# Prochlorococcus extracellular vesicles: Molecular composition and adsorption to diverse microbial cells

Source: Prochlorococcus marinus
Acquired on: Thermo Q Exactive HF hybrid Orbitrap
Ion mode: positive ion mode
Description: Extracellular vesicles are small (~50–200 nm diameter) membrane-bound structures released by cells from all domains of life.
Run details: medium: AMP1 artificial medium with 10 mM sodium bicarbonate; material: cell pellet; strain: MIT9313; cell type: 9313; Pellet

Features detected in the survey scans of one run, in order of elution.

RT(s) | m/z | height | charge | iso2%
678 | 350.017 | 6.8e4 | - | -
679 | 386.060 | 1.5e5 | - | -
679 | 350.093 | 9.2e4 | - | -
679 | 237.108 | 7.2e4 | - | -
679 | 167.061 | 6.6e4 | - | -
680 | 83.086 | 3.7e5 | - | -
681 | 132.066 | 2.6e5 | - | -
681 | 179.126 | 1.7e5 | - | -
681 | 398.134 | 1.2e5 | - | -
682 | 139.050 | 4.2e5 | - | -
682 | 267.029 | 8.6e4 | - | -
682 | 153.122 | 8.4e4 | - | -
683 | 120.066 | 4.3e5 | - | -
683 | 211.036 | 7.6e4 | - | -
684 | 463.166 | 4.5e5 | 1 | -
684 | 115.123 | 1.3e5 | - | -
685 | 385.069 | 9.3e4 | - | -
686 | 157.074 | 5.6e5 | - | -
686 | 291.079 | 3.8e5 | - | -
686 | 253.061 | 1.6e5 | - | -
686 | 245.107 | 1.4e5 | - | -
686 | 245.074 | 1.2e5 | - | -
686 | 293.076 | 1.0e5 | - | -
686 | 161.092 | 9.8e4 | - | -
686 | 163.123 | 9.1e4 | - | -
686 | 125.090 | 6.9e4 | - | -
687 | 470.139 | 3.2e5 | 2 | -
687 | 220.106 | 3.0e5 | - | -
687 | 476.149 | 2.7e5 | - | -
687 | 355.095 | 2.4e5 | 1 | -
687 | 319.593 | 2.3e5 | - | -
687 | 176.067 | 2.0e5 | - | -
687 | 593.416 | 1.8e5 | - | -
687 | 326.601 | 1.8e5 | - | -
687 | 553.163 | 1.6e5 | - | -
687 | 88.040 | 1.5e5 | - | -
687 | 111.069 | 1.4e5 | - | -
687 | 560.671 | 1.4e5 | 2 | -
687 | 423.183 | 1.4e5 | - | -
687 | 188.054 | 1.3e5 | - | -
687 | 487.142 | 1.3e5 | - | -
687 | 317.077 | 1.2e5 | - | -
687 | 499.131 | 1.1e5 | - | -
687 | 181.083 | 9.7e4 | - | -
687 | 212.034 | 7.5e4 | - | -
687 | 92.037 | 7.0e4 | - | -
687 | 447.169 | 4.9e5 | 1 | 16
687 | 235.081 | 3.9e5 | - | -
687 | 323.081 | 3.9e5 | - | -
687 | 637.190 | 3.5e5 | 1 | 32
687 | 326.100 | 2.5e5 | - | -
687 | 112.040 | 2.0e5 | - | -
687 | 385.119 | 1.9e5 | 2 | -
687 | 155.042 | 1.7e5 | - | -
687 | 295.074 | 1.7e5 | - | -
687 | 403.117 | 1.5e5 | 2 | -
687 | 251.054 | 1.4e5 | - | -
687 | 312.084 | 1.4e5 | - | -
687 | 623.173 | 1.4e5 | - | -
687 | 487.644 | 1.3e5 | - | -
687 | 615.206 | 1.2e5 | - | -
687 | 465.161 | 1.2e5 | - | -
687 | 483.656 | 1.2e5 | - | -
687 | 386.118 | 1.1e5 | - | -
687 | 177.025 | 1.1e5 | - | -
687 | 170.077 | 8.9e4 | - | -
687 | 480.135 | 8.9e4 | - | -
687 | 231.116 | 8.9e4 | - | -
687 | 382.106 | 8.9e4 | - | -
687 | 484.134 | 8.8e4 | - | -
687 | 309.089 | 8.2e4 | - | -
687 | 124.112 | 7.6e4 | - | -
687 | 216.066 | 7.6e4 | - | -
687 | 213.093 | 7.3e4 | - | -
687 | 537.165 | 7.3e4 | - | -
687 | 313.083 | 6.8e4 | - | -
688 | 102.055 | 7.4e5 | - | -
688 | 483.153 | 5.6e5 | - | -
688 | 461.184 | 4.5e5 | 1 | -
688 | 392.126 | 3.5e5 | 2 | -
688 | 319.092 | 3.3e5 | - | -
688 | 116.035 | 3.2e5 | - | -
688 | 151.047 | 3.0e5 | - | -
688 | 226.050 | 2.9e5 | - | -
688 | 191.040 | 2.5e5 | - | -
688 | 293.145 | 2.4e5 | - | -
688 | 651.205 | 2.2e5 | 1 | 37
688 | 157.060 | 2.0e5 | - | -
688 | 388.149 | 1.8e5 | - | -
688 | 107.061 | 1.7e5 | - | -
688 | 471.136 | 1.7e5 | - | -
688 | 152.031 | 1.6e5 | - | -
688 | 462.131 | 1.4e5 | - | -
688 | 400.134 | 1.4e5 | - | -
688 | 399.085 | 1.3e5 | - | -
688 | 146.617 | 1.3e5 | - | -
688 | 327.099 | 1.3e5 | - | -
688 | 252.144 | 1.2e5 | - | -
688 | 381.141 | 1.1e5 | - | -
688 | 129.668 | 1.0e5 | - | -
688 | 224.050 | 1.0e5 | - | -
688 | 312.585 | 9.9e4 | - | -
688 | 546.656 | 9.1e4 | - | -
688 | 397.057 | 8.9e4 | - | -
688 | 112.062 | 7.9e4 | - | -
688 | 601.191 | 7.7e4 | - | -
689 | 469.138 | 6.7e5 | 2 | -
689 | 357.177 | 5.8e5 | 1 | -
689 | 131.047 | 4.8e5 | - | -
689 | 445.165 | 3.8e5 | - | -
689 | 267.077 | 3.4e5 | - | -
689 | 185.032 | 3.3e5 | - | -
689 | 484.155 | 3.1e5 | - | -
689 | 287.084 | 3.0e5 | - | -
689 | 236.073 | 2.9e5 | - | -
689 | 399.134 | 2.7e5 | 2 | -
689 | 476.649 | 2.3e5 | 2 | -
689 | 433.153 | 2.0e5 | - | -
689 | 331.092 | 2.0e5 | - | -
689 | 447.347 | 1.9e5 | - | -
689 | 455.122 | 1.9e5 | - | -
689 | 172.073 | 1.8e5 | - | -
689 | 198.055 | 1.7e5 | - | -
689 | 485.153 | 1.7e5 | - | -
689 | 553.664 | 1.6e5 | 2 | -
689 | 252.048 | 1.5e5 | - | -
689 | 560.171 | 1.5e5 | - | -
689 | 195.023 | 1.3e5 | - | -
689 | 147.538 | 1.3e5 | - | -
689 | 190.082 | 1.3e5 | - | -
689 | 629.223 | 1.2e5 | - | -
689 | 327.080 | 1.2e5 | - | -
689 | 536.165 | 1.1e5 | - | -
689 | 309.066 | 7.9e4 | - | -
689 | 411.093 | 7.3e4 | - | -
690 | 209.038 | 5.5e5 | - | -
690 | 337.097 | 5.2e5 | 1 | -
690 | 609.212 | 4.4e5 | 1 | -
690 | 228.083 | 2.0e5 | - | -
690 | 320.091 | 1.7e5 | - | -
690 | 312.053 | 1.7e5 | - | -
690 | 463.132 | 1.6e5 | - | -
690 | 134.058 | 8.1e4 | - | -
691 | 481.143 | 1.6e5 | - | -
691 | 631.171 | 1.2e5 | - | -
691 | 292.080 | 1.1e5 | - | -
691 | 617.155 | 8.5e4 | - | -
691 | 130.434 | 8.4e4 | - | -
691 | 95.013 | 8.4e4 | - | -
691 | 204.049 | 8.3e4 | - | -
691 | 587.229 | 8.3e4 | - | -
692 | 173.081 | 1.7e5 | - | -
692 | 143.082 | 1.3e5 | - | -
692 | 91.055 | 1.1e5 | - | -
692 | 165.114 | 1.1e5 | - | -
692 | 125.045 | 1.1e5 | - | -
692 | 653.140 | 9.7e4 | - | -
692 | 85.042 | 9.4e4 | - | -
692 | 82.066 | 8.5e4 | - | -
692 | 144.102 | 6.8e4 | - | -
693 | 206.102 | 2.4e5 | - | -
693 | 257.147 | 2.2e5 | - | -
693 | 268.063 | 1.7e5 | - | -
693 | 467.128 | 1.0e5 | - | -
693 | 161.128 | 7.7e4 | - | -
694 | 140.068 | 4.5e5 | - | -
694 | 485.101 | 3.1e5 | 1 | -
694 | 108.058 | 3.0e5 | - | -
694 | 507.084 | 1.1e5 | - | -
694 | 105.043 | 1.0e5 | - | -
694 | 141.085 | 9.7e4 | - | -
694 | 308.055 | 8.9e4 | - | -
694 | 190.155 | 8.6e4 | - | -
694 | 192.138 | 6.9e4 | - | -
695 | 156.042 | 3.9e5 | - | -
695 | 318.112 | 1.5e5 | - | -
695 | 130.098 | 1.2e5 | - | -
695 | 471.086 | 1.0e5 | - | -
695 | 314.998 | 9.4e4 | - | -
695 | 594.194 | 8.7e4 | - | -
695 | 110.055 | 8.7e4 | - | -
695 | 180.113 | 7.1e4 | - | -
695 | 199.006 | 7.1e4 | - | -
695 | 205.108 | 6.9e4 | - | -
695 | 169.109 | 6.6e4 | - | -
696 | 119.082 | 6.6e5 | - | -
696 | 160.108 | 3.4e5 | - | -
696 | 154.990 | 2.2e5 | - | -
696 | 188.092 | 1.1e5 | - | -
696 | 142.120 | 1.0e5 | - | -
696 | 314.002 | 8.8e4 | - | -
696 | 309.041 | 8.7e4 | - | -
696 | 182.092 | 7.7e4 | - | -
697 | 312.041 | 3.9e5 | - | -
697 | 239.021 | 3.0e5 | - | -
697 | 379.025 | 1.8e5 | - | -
697 | 240.022 | 1.3e5 | - | -
697 | 237.987 | 1.1e5 | - | -
697 | 339.033 | 1.0e5 | - | -
697 | 461.066 | 9.8e4 | - | -
